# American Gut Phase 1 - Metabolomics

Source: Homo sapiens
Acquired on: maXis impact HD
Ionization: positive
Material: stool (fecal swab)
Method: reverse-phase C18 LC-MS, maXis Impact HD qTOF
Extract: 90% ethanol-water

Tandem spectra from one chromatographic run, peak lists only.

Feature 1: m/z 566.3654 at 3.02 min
<mz>87.0423 89.0587 133.0853 177.1119 221.1367 265.1633 547.3329 548.3344 549.3370 564.3597 566.3640</mz>
<RelativeIntensity>3 35 41 15 4 3 73 18 5 100 6</RelativeIntensity>

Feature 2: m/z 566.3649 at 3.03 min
<mz>89.0591 133.0850 177.1116 221.1384 265.1635 547.3331 548.3353 549.3384 564.3594 566.3644</mz>
<RelativeIntensity>22 24 14 4 4 66 16 4 100 6</RelativeIntensity>

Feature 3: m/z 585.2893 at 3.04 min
<mz>285.0251 493.2406 523.5919 525.3054 558.0065 582.2589 583.2935 585.2884</mz>
<RelativeIntensity>2 2 2 2 2 2 58 100</RelativeIntensity>

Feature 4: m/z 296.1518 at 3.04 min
<mz>89.0569 120.0463 149.0927 164.0505 167.0188 183.0749 207.0866 209.0272 241.1151 242.1407 251.1178 272.1342 294.1500 296.1530</mz>
<RelativeIntensity>8 5 5 5 5 4 5 6 7 5 4 5 22 100</RelativeIntensity>

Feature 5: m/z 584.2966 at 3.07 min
<mz>136.9324 316.1487 453.1480 524.2520 525.2889 526.2913 527.2948 564.3190 565.5880 584.2944</mz>
<RelativeIntensity>2 2 3 2 33 15 2 2 2 100</RelativeIntensity>

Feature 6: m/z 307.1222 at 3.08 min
<mz>138.0929 146.0400 160.0525 164.0664 168.0573 177.0622 203.0767 225.0861 227.1085 234.0776 277.0955 284.1210 305.1600 307.1246</mz>
<RelativeIntensity>21 21 13 14 20 13 30 13 13 12 13 22 21 100</RelativeIntensity>

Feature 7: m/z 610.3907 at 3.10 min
<mz>87.0437 89.0592 133.0852 177.1121 591.3596 592.3650 608.3854 610.3918</mz>
<RelativeIntensity>4 31 28 12 47 13 100 8</RelativeIntensity>

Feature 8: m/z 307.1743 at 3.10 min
<mz>89.0596 107.0682 126.1022 133.0869 144.0836 161.0613 166.0929 168.0547 177.0679 177.1111 221.9997 225.0892 247.0722 305.1581</mz>
<RelativeIntensity>100 14 15 68 16 14 16 28 14 38 14 27 19 26</RelativeIntensity>

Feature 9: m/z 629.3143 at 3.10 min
<mz>135.1221 203.0522 253.0367 315.6598 371.4044 417.2403 437.2535 467.9380 521.2017 525.0535 607.0126 627.2729 627.3223 629.3145</mz>
<RelativeIntensity>2 2 2 2 2 2 2 2 2 2 2 5 20 100</RelativeIntensity>

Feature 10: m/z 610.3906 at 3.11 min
<mz>89.0590 133.0853 177.1110 221.1365 591.3601 592.3624 608.3856 610.3897</mz>
<RelativeIntensity>19 22 12 5 49 15 100 7</RelativeIntensity>

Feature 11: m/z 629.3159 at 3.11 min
<mz>534.3879 569.3165 627.2420 627.3218 629.3156</mz>
<RelativeIntensity>4 12 4 100 77</RelativeIntensity>

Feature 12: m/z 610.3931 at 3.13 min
<mz>87.0444 89.0592 133.0856 177.1123 221.1371 265.1607 309.1888 591.3591 592.3580 593.3622 608.3859 610.3960</mz>
<RelativeIntensity>4 29 29 16 5 4 3 52 13 5 100 7</RelativeIntensity>

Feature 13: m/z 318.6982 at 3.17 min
<mz>80.0539 87.0425 89.0586 90.0636 102.0680 124.0810 133.0849 134.0874 146.0931 155.0986 164.1023 177.1130 199.1285 221.1407</mz>
<RelativeIntensity>29 11 100 9 27 25 80 14 8 32 7 52 8 11</RelativeIntensity>

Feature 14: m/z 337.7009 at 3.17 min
<mz>89.0581 133.0853 144.0739 166.0897 174.0698 177.1098 188.1048 189.0457 207.0542 210.1174 251.0786 277.0957 293.1450 315.1548</mz>
<RelativeIntensity>100 28 21 63 18 21 29 20 18 22 26 29 17 35</RelativeIntensity>

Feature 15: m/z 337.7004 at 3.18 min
<mz>89.0579 117.0357 133.0856 144.0761 145.0162 166.0893 177.1105 188.1016 227.0305 240.1079 251.0779 271.1311 315.1522 329.1865</mz>
<RelativeIntensity>95 19 100 38 24 47 58 81 23 35 37 38 51 49</RelativeIntensity>

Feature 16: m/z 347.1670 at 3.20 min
<mz>93.0703 152.0286 153.0604 204.8924 206.0976 217.9769 218.1002 225.0812 240.9646 263.1341 285.9568 286.8563 344.6597 347.1702</mz>
<RelativeIntensity>11 8 11 11 10 11 10 7 7 7 8 10 12 100</RelativeIntensity>

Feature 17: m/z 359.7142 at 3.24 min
<mz>89.0595 133.0851 144.0772 166.0904 177.1130 188.1040 207.0547 210.1165 232.1290 251.0747 337.1673 340.2118 340.7072 351.2025</mz>
<RelativeIntensity>91 69 80 100 31 49 13 61 39 13 12 14 12 44</RelativeIntensity>

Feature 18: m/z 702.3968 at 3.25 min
<mz>155.0693 233.0664 290.0367 649.2973 698.4333 699.4303 700.6511 702.3974</mz>
<RelativeIntensity>3 2 2 2 2 3 2 100</RelativeIntensity>

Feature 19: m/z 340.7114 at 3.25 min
<mz>80.0547 89.0597 102.0663 107.0668 111.0725 124.0801 133.0843 134.0881 146.0905 155.1001 177.1098 186.1175 199.1213 221.1339</mz>
<RelativeIntensity>19 100 31 9 7 16 81 7 14 31 37 5 16 7</RelativeIntensity>

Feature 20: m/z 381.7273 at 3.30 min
<mz>89.0584 133.0860 144.0772 155.1019 166.0893 177.1102 188.1034 221.1375 232.1290 254.1416 265.1711 362.2198 373.2119 374.2242</mz>
<RelativeIntensity>86 100 50 24 74 29 46 21 32 22 15 35 59 22</RelativeIntensity>

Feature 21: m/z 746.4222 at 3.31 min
<mz>115.0777 133.0868 309.1122 365.1430 449.1704 483.9633 652.7565 656.3617 705.5615 715.2593 718.2183 743.4842 744.4204 746.4225</mz>
<RelativeIntensity>2 3 3 3 3 4 3 3 3 3 3 3 3 100</RelativeIntensity>

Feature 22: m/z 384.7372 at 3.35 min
<mz>80.0543 87.0427 89.0592 102.0684 103.0398 124.0830 133.0857 155.0999 168.1068 177.1123 195.1260 199.1228 221.1382 243.1507</mz>
<RelativeIntensity>20 6 77 20 5 22 100 36 9 55 5 13 15 5</RelativeIntensity>

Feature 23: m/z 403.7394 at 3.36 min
<mz>89.0585 133.0857 144.0749 166.0903 177.1104 188.1042 210.1149 221.1375 232.1289 243.1510 254.1471 276.1534 395.2267 395.7328</mz>
<RelativeIntensity>84 94 31 42 20 45 38 30 45 24 21 17 100 57</RelativeIntensity>

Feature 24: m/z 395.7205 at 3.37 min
<mz>89.0596 103.0373 133.0849 134.0900 144.0779 155.0994 166.0903 173.0761 175.0870 177.1124 188.1042 195.1077 232.1293 239.1190</mz>
<RelativeIntensity>100 25 27 10 52 14 16 13 10 10 9 11 16 11</RelativeIntensity>

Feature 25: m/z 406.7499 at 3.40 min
<mz>80.0546 89.0594 90.0616 102.0670 103.0362 133.0854 134.0883 146.0936 155.0981 168.1113 177.1113 178.1215 265.1637 405.2455</mz>
<RelativeIntensity>25 100 14 14 8 92 10 18 14 8 57 15 21 10</RelativeIntensity>

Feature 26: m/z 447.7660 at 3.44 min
<mz>89.0595 133.0843 166.0897 177.1109 188.1054 221.1344 232.1294 243.1565 254.1458 265.1634 395.7285 428.2596 439.2520 439.7545</mz>
<RelativeIntensity>77 100 46 68 41 32 55 27 42 26 31 28 82 38</RelativeIntensity>

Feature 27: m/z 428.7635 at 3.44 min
<mz>89.0583 102.0706 133.0847 134.0906 146.0938 155.0986 165.1075 175.0996 177.1124 199.1251 207.0506 221.1353 228.1203 243.1516</mz>
<RelativeIntensity>100 21 54 8 6 21 5 10 35 19 8 5 5 9</RelativeIntensity>

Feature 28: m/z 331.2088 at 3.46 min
<mz>77.0040 125.0281 155.0577 207.1203 227.2026 234.8837 247.0194 249.1366 279.0517 311.1629 314.2491 329.1961 329.3043 331.2092</mz>
<RelativeIntensity>3 2 2 2 3 3 2 3 3 2 3 17 2 100</RelativeIntensity>

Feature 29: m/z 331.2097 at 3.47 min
<mz>87.1003 147.0755 154.9951 200.9949 211.0233 245.1075 258.1573 260.9579 270.9726 279.0700 301.1247 329.1357 329.1933 331.2093</mz>
<RelativeIntensity>3 3 2 2 3 2 3 2 2 2 2 3 16 100</RelativeIntensity>

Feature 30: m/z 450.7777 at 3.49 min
<mz>80.0523 87.0415 89.0595 102.0628 133.0855 134.0862 155.0985 175.0924 177.1135 178.1113 199.1250 221.1396 243.1514 391.4379</mz>
<RelativeIntensity>15 14 100 10 59 7 16 8 51 8 20 20 14 7</RelativeIntensity>

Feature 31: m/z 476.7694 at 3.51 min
<mz>89.0596 133.0858 166.0928 173.0796 177.1124 191.0896 195.0962 217.1074 217.7492 283.1413 298.2105 468.2560 468.7617 476.7690</mz>
<RelativeIntensity>79 100 32 30 38 39 36 49 32 32 32 76 32 45</RelativeIntensity>

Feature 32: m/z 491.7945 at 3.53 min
<mz>89.0583 133.0852 144.0778 166.0910 177.1115 188.1001 210.1153 243.1489 254.1419 472.2930 481.2941 483.2792 483.7852 491.7947</mz>
<RelativeIntensity>60 100 24 31 62 33 21 16 20 31 15 38 30 21</RelativeIntensity>

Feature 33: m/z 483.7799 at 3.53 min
<mz>89.0592 133.0854 144.0750 175.0945 177.1117 178.1128 188.1036 199.1298 210.1189 221.1398 232.1339 239.1197 239.1501 353.2178</mz>
<RelativeIntensity>85 100 19 14 41 12 27 13 47 40 13 14 17 13</RelativeIntensity>

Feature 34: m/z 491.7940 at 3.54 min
<mz>87.0426 89.0588 133.0853 144.0739 166.0914 177.1086 188.1035 232.1309 243.1545 252.1743 276.1588 483.2797 483.7790 491.7874</mz>
<RelativeIntensity>21 100 54 15 16 25 35 36 16 13 17 15 38 22</RelativeIntensity>

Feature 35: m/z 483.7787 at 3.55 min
<mz>89.0581 103.0372 133.0848 134.0884 135.0890 156.0988 166.0876 167.0876 177.1107 188.1084 221.1422 239.1213 437.2331 481.2398</mz>
<RelativeIntensity>55 22 100 14 13 11 32 11 61 16 11 11 14 11</RelativeIntensity>

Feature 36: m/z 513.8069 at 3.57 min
<mz>80.0544 89.0589 133.0844 144.0772 177.1110 188.1022 221.1426 232.1274 254.1416 298.1649 386.2260 502.8129 505.2948 505.7944</mz>
<RelativeIntensity>20 79 100 23 42 49 19 31 32 26 18 46 67 29</RelativeIntensity>

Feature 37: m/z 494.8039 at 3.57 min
<mz>80.0532 87.0410 89.0603 102.0680 124.0798 133.0849 155.0988 177.1104 221.1414 222.1496 243.1513 269.0430 325.1966 483.7901</mz>
<RelativeIntensity>18 25 37 15 52 100 36 68 20 12 16 11 11 14</RelativeIntensity>

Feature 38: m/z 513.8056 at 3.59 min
<mz>89.0589 133.0850 144.0787 166.0983 177.1148 178.1198 188.1064 207.1239 210.1146 221.1388 232.1297 298.6736 503.3239 505.2906</mz>
<RelativeIntensity>89 100 32 28 26 22 46 23 28 24 48 28 69 83</RelativeIntensity>

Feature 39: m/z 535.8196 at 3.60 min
<mz>89.0605 102.0671 111.0723 133.0849 166.0841 177.1134 188.1070 232.1339 254.1380 524.8280 525.3198 527.3020 527.8064 535.8160</mz>
<RelativeIntensity>72 19 16 100 23 57 16 26 18 33 23 63 25 74</RelativeIntensity>

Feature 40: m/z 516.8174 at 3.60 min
<mz>80.0545 87.0411 89.0576 90.0631 133.0853 155.0999 164.1057 177.1110 199.1272 221.1303 309.1950 509.8134 512.2734 513.7753</mz>
<RelativeIntensity>28 12 57 16 100 35 13 44 37 25 10 15 9 16</RelativeIntensity>

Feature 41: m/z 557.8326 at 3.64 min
<mz>89.0593 133.0852 144.0792 166.0894 177.1125 232.1358 276.1558 538.3321 546.8514 549.3312 549.8217 550.3165 555.3639 557.8254</mz>
<RelativeIntensity>100 68 31 28 78 42 22 20 71 39 80 30 44 69</RelativeIntensity>

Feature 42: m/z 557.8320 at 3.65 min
<mz>87.0424 89.0588 133.0847 166.0911 177.1095 188.1064 199.1275 232.1303 371.2240 538.3224 546.8371 549.3141 550.3248 557.8282</mz>
<RelativeIntensity>27 92 100 22 57 39 23 37 22 21 48 37 26 66</RelativeIntensity>

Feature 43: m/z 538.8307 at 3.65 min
<mz>80.0542 89.0599 102.0685 124.0820 131.0694 133.0854 146.0907 155.0991 177.1123 221.1376 243.1547 309.1868 464.3427 536.3359</mz>
<RelativeIntensity>17 100 16 25 11 81 15 13 62 33 13 14 9 10</RelativeIntensity>

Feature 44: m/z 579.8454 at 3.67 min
<mz>89.0589 133.0844 177.1106 188.1009 210.1187 221.1439 232.1315 560.3410 568.8571 569.3660 571.3312 571.8301 577.3629 579.8493</mz>
<RelativeIntensity>100 63 51 16 33 18 17 16 45 44 70 43 21 90</RelativeIntensity>

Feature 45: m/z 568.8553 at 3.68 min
<mz>87.0450 89.0584 124.0802 133.0868 144.0771 155.0964 166.0884 177.1121 188.1016 221.1373 254.1446 327.2089 560.3482 567.2991</mz>
<RelativeIntensity>19 45 11 100 11 10 9 43 10 14 16 12 10 24</RelativeIntensity>

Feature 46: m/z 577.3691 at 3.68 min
<mz>89.0578 133.0867 144.0764 166.0914 177.1118 210.1191 221.1453 243.1549 561.3689 568.8511 569.3644 571.3306 571.8345 577.3736</mz>
<RelativeIntensity>53 100 16 15 16 27 18 21 21 30 35 40 27 21</RelativeIntensity>

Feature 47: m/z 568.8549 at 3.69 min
<mz>89.0580 133.0852 144.0763 166.0916 177.1121 188.0979 199.1193 221.1374 232.1290 243.1505 265.1665 276.1566 560.3533 567.2991</mz>
<RelativeIntensity>76 100 17 22 67 16 17 50 21 16 15 22 22 29</RelativeIntensity>

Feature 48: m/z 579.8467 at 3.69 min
<mz>89.0591 102.0680 133.0851 155.0990 177.1100 199.1238 210.1123 221.1409 243.1483 262.1417 571.3336 571.8417 577.3587 579.8493</mz>
<RelativeIntensity>63 19 100 15 20 19 37 37 17 17 31 26 29 43</RelativeIntensity>

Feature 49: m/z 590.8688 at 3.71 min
<mz>89.0591 133.0837 146.0930 155.1006 177.1122 188.1047 199.1271 219.1182 221.1363 265.1630 283.1767 504.3097 588.3500 589.3097</mz>
<RelativeIntensity>100 86 19 15 55 21 19 19 67 21 22 16 16 56</RelativeIntensity>

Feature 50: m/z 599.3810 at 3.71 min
<mz>89.0593 133.0853 177.1108 221.1366 232.1292 276.1565 359.0791 590.8694 591.3674 591.9066 593.3528 593.8448 594.3469 599.3737</mz>
<RelativeIntensity>45 100 55 33 21 40 13 58 39 17 65 38 26 28</RelativeIntensity>

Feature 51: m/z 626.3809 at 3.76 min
<mz>89.0596 133.0848 177.1102 199.1263 221.1362 243.1531 243.9395 540.0117 541.0110 622.0231 623.0336 623.8734 624.0327 624.3724</mz>
<RelativeIntensity>20 22 9 8 10 5 5 5 5 6 100 12 22 5</RelativeIntensity>

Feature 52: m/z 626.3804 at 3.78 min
<mz>89.0568 133.0846 177.1096 221.1363 243.1563 243.9425 245.9365 247.9380 290.9255 351.9620 541.0081 622.0298 623.0341 624.0345</mz>
<RelativeIntensity>4 12 11 9 8 6 4 4 4 5 11 4 100 26</RelativeIntensity>

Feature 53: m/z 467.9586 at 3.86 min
<mz>89.0559 102.0652 124.0793 133.0835 144.0786 155.0989 166.0949 177.1111 188.1054 199.1268 215.1273 221.1374 259.1551 277.1685</mz>
<RelativeIntensity>36 53 42 34 30 16 14 100 26 25 40 39 20 12</RelativeIntensity>

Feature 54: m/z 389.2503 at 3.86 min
<mz>111.0380 149.0948 201.9490 233.8764 253.1410 303.0352 311.0847 327.1782 338.2248 358.2271 369.1837 369.2453 387.2351 389.2501</mz>
<RelativeIntensity>5 5 7 6 6 6 5 8 6 7 5 5 50 100</RelativeIntensity>

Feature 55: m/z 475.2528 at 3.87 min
<mz>80.0539 89.0578 102.0660 103.0405 124.0803 133.0846 155.0999 166.0882 177.1114 199.1284 221.1376 232.1293 459.2934 475.2490</mz>
<RelativeIntensity>17 31 8 6 14 53 22 17 35 9 14 7 6 100</RelativeIntensity>

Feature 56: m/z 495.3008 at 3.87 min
<mz>89.0585 144.0778 166.0886 177.1157 178.1155 210.1139 254.1439 258.1561 276.1626 396.3251 397.3282 414.2111 414.3357 415.3423</mz>
<RelativeIntensity>29 18 21 12 8 9 6 6 7 46 13 6 100 18</RelativeIntensity>

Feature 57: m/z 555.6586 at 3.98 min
<mz>80.0515 89.0596 133.0849 133.1067 144.0778 155.0969 177.1116 188.1014 215.1281 276.1584 382.9102 523.3062 541.3279 550.5188</mz>
<RelativeIntensity>20 57 100 14 26 18 56 42 98 22 16 23 19 15</RelativeIntensity>

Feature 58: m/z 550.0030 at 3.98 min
<mz>87.0425 89.0602 90.0629 124.0802 133.0853 146.0902 155.0986 164.1064 177.1108 188.1008 199.1268 221.1376 265.1657 547.4133</mz>
<RelativeIntensity>36 84 14 20 100 22 39 13 58 31 24 35 18 16</RelativeIntensity>

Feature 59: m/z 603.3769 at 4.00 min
<mz>89.0583 117.0890 133.0857 197.1133 215.1281 216.1315 259.1477 303.1784 397.2567 568.3388 584.6762 585.3455 587.4171 603.3790</mz>
<RelativeIntensity>6 5 7 6 100 10 14 18 5 10 5 16 5 17</RelativeIntensity>

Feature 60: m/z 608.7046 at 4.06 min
<mz>87.0418 89.0582 102.0670 131.0680 133.0869 155.0993 164.1019 173.0867 177.1121 190.1157 199.1249 221.1395 243.1521 303.1715</mz>
<RelativeIntensity>17 40 25 19 100 24 25 16 27 20 17 17 26 19</RelativeIntensity>

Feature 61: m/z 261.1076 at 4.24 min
<mz>117.0627 147.1125 158.0730</mz>
<RelativeIntensity>68 90 100</RelativeIntensity>

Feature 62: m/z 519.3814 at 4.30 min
<mz>89.0606 133.0665 145.1048 188.1099 197.0895 242.2049 295.2206 351.6964 355.2016 355.2652 411.0942 501.3659 503.2885 519.3842</mz>
<RelativeIntensity>16 12 12 15 15 13 12 10 13 14 11 13 10 100</RelativeIntensity>

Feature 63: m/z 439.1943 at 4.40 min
<mz>135.1149 169.1550 175.1119 199.0567 218.0996 225.1647 235.9734 259.1317 268.2256 319.1551 379.1746 409.1403 437.1781 439.1895</mz>
<RelativeIntensity>7 7 10 7 10 9 8 7 9 10 8 7 7 100</RelativeIntensity>

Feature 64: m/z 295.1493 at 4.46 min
<mz>79.0540 95.0898 99.0462 107.0872 135.1179 149.0957 179.0657 203.1091 205.9470 229.9600 235.1325 236.1166 251.1542 295.1505</mz>
<RelativeIntensity>4 6 5 4 6 4 5 5 4 5 19 5 4 100</RelativeIntensity>

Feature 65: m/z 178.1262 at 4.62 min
<mz>91.0507 97.9911 119.0511 119.9431 119.9963 163.9422</mz>
<RelativeIntensity>32 29 100 36 37 24</RelativeIntensity>

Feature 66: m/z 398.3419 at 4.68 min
<mz>115.9593 116.9651 179.0187 204.1396 206.9019 269.1168 292.2986 296.9728 334.8338 363.8736 377.9934 379.0058 379.2982 398.3368</mz>
<RelativeIntensity>11 8 7 12 7 13 10 9 8 8 10 9 8 100</RelativeIntensity>

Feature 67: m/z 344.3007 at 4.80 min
<mz>240.2318 241.2345 307.1884</mz>
<RelativeIntensity>100 14 3</RelativeIntensity>

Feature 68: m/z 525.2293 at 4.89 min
<mz>83.0839 115.0522 145.0994 203.1411 221.1458 241.1756 345.1641 346.1757 405.1827 409.1900 465.2182 466.2192 471.0125 525.2340</mz>
<RelativeIntensity>6 7 11 9 8 7 12 10 22 9 12 6 8 100</RelativeIntensity>

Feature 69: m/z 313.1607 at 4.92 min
<mz>147.0724 151.0272 151.1230 164.1118 183.0127 185.1337 209.1141 219.0187 222.1250 272.8604 279.2382 294.9194 311.2557 313.1631</mz>
<RelativeIntensity>6 6 9 5 6 5 15 5 5 5 8 6 5 100</RelativeIntensity>

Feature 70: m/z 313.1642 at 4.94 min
<mz>98.0977 108.0952 122.1068 136.0446 149.0184 209.1140 230.1448 237.1068 239.1727 255.1554 257.1958 270.8968 294.2114 313.1651</mz>
<RelativeIntensity>7 8 10 13 10 7 15 7 10 8 10 12 7 100</RelativeIntensity>

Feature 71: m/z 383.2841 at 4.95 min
<mz>171.1371 172.1415 365.2539 381.1906</mz>
<RelativeIntensity>100 21 13 4</RelativeIntensity>

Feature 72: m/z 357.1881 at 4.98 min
<mz>118.0833 157.0572 195.1803 249.1824 254.8639 272.1524 275.1686 295.0976 295.1610 298.0524 298.1318 355.1276 355.2491 357.1883</mz>
<RelativeIntensity>3 3 6 3 3 3 3 3 3 5 4 3 14 100</RelativeIntensity>

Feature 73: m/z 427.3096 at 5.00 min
<mz>171.1379 172.1414 409.2787</mz>
<RelativeIntensity>100 10 14</RelativeIntensity>

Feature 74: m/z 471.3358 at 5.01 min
<mz>89.0596 171.1375 172.1413 453.3055 454.3095</mz>
<RelativeIntensity>4 100 9 20 5</RelativeIntensity>

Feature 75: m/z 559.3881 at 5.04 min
<mz>89.0598 133.0861 171.1377 172.1414 177.1113 541.3580 542.3602 559.3886</mz>
<RelativeIntensity>5 5 100 11 4 28 7 15</RelativeIntensity>

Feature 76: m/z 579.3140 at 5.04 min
<mz>140.9978 171.1366 268.1529 329.6519 344.1431 358.0564 401.2900 495.0206 497.2458 535.2067 541.2092 547.1950 577.3102 579.3146</mz>
<RelativeIntensity>5 5 5 5 5 6 13 6 4 4 4 5 10 100</RelativeIntensity>

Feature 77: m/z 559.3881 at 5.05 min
<mz>89.0592 133.0855 171.1378 172.1414 177.1101 541.3585 542.3625 559.3880</mz>
<RelativeIntensity>4 7 100 10 3 28 9 18</RelativeIntensity>

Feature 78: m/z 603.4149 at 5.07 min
<mz>89.0593 133.0859 171.1379 172.1416 177.1110 585.3846 586.3878 603.4163</mz>
<RelativeIntensity>5 8 100 10 5 23 7 24</RelativeIntensity>

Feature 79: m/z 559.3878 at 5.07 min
<mz>89.0597 133.0849 171.1376 172.1407 177.1109 541.3582 542.3606 559.3868</mz>
<RelativeIntensity>4 7 100 8 4 17 6 13</RelativeIntensity>

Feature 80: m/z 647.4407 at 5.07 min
<mz>89.0592 133.0842 171.1376 172.1401 177.1115 629.4123 630.4116 647.4415</mz>
<RelativeIntensity>8 7 100 13 3 15 5 21</RelativeIntensity>

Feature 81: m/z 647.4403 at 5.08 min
<mz>89.0591 133.0851 171.1376 172.1412 177.1133 629.4106 630.4157 647.4385</mz>
<RelativeIntensity>8 6 100 13 6 22 7 35</RelativeIntensity>

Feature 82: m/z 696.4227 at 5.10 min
<mz>171.1380 551.3005 693.4749 694.4739 696.4224</mz>
<RelativeIntensity>3 2 2 2 100</RelativeIntensity>

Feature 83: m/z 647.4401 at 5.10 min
<mz>89.0583 133.0856 171.1379 172.1415 177.1118 629.4142 647.4398</mz>
<RelativeIntensity>7 8 100 13 4 14 19</RelativeIntensity>

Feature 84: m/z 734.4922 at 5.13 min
<mz>89.0606 97.8663 133.0831 171.1377 172.1402 173.1468 215.1671 303.2159 343.1337 717.4665 718.4719 732.4437 732.9004 734.4945</mz>
<RelativeIntensity>11 4 10 100 23 4 5 4 11 11 5 5 6 62</RelativeIntensity>

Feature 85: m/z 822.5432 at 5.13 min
<mz>89.0567 95.0660 127.1100 133.0856 149.0629 171.1377 172.1404 177.1079 272.7161 377.0782 562.6232 673.7195 805.5143 822.5476</mz>
<RelativeIntensity>5 5 5 13 7 100 32 7 5 5 5 5 9 85</RelativeIntensity>

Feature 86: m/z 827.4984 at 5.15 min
<mz>158.0764 197.1114 467.2909 497.1558 543.3646 596.3644 623.0604 741.0602 747.0039 752.4777 823.5392 824.5309 825.5532 827.5041</mz>
<RelativeIntensity>5 5 5 6 5 6 6 5 5 5 15 8 7 100</RelativeIntensity>

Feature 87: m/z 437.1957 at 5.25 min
<mz>133.0840 154.0035 205.2013 275.0718 375.2450 395.1220 407.1600 412.1250 413.1254 414.1608 430.1287 432.1326 435.2185 437.1982</mz>
<RelativeIntensity>7 6 7 6 6 5 10 15 10 12 13 9 8 100</RelativeIntensity>

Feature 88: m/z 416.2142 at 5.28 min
<mz>119.0843 120.0896 135.0782 136.0815 355.2519 357.2703</mz>
<RelativeIntensity>100 14 13 3 4 3</RelativeIntensity>

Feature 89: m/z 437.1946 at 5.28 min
<mz>140.0219 150.9836 206.9704 209.0481 239.1701 325.0958 349.0681 352.1354 357.1529 387.1110 417.4971 430.1746 434.0095 437.1933</mz>
<RelativeIntensity>10 8 8 8 8 8 8 8 7 7 8 8 7 100</RelativeIntensity>

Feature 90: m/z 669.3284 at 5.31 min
<mz>137.0455 169.1026 306.2410 321.1465 335.1700 343.1365 355.1201 357.1481 358.1518 359.1471 375.1641 549.2922 554.7748 594.0836</mz>
<RelativeIntensity>8 8 6 8 6 6 5 100 31 18 8 7 10 6</RelativeIntensity>

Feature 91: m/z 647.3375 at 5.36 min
<mz>270.0920 273.1740 329.1088 335.1607 336.1689 353.1704 357.0632 391.1642 391.2072 422.3119 511.0872 611.2854 611.9100 645.4034</mz>
<RelativeIntensity>12 9 15 100 17 10 10 9 13 9 9 10 9 12</RelativeIntensity>
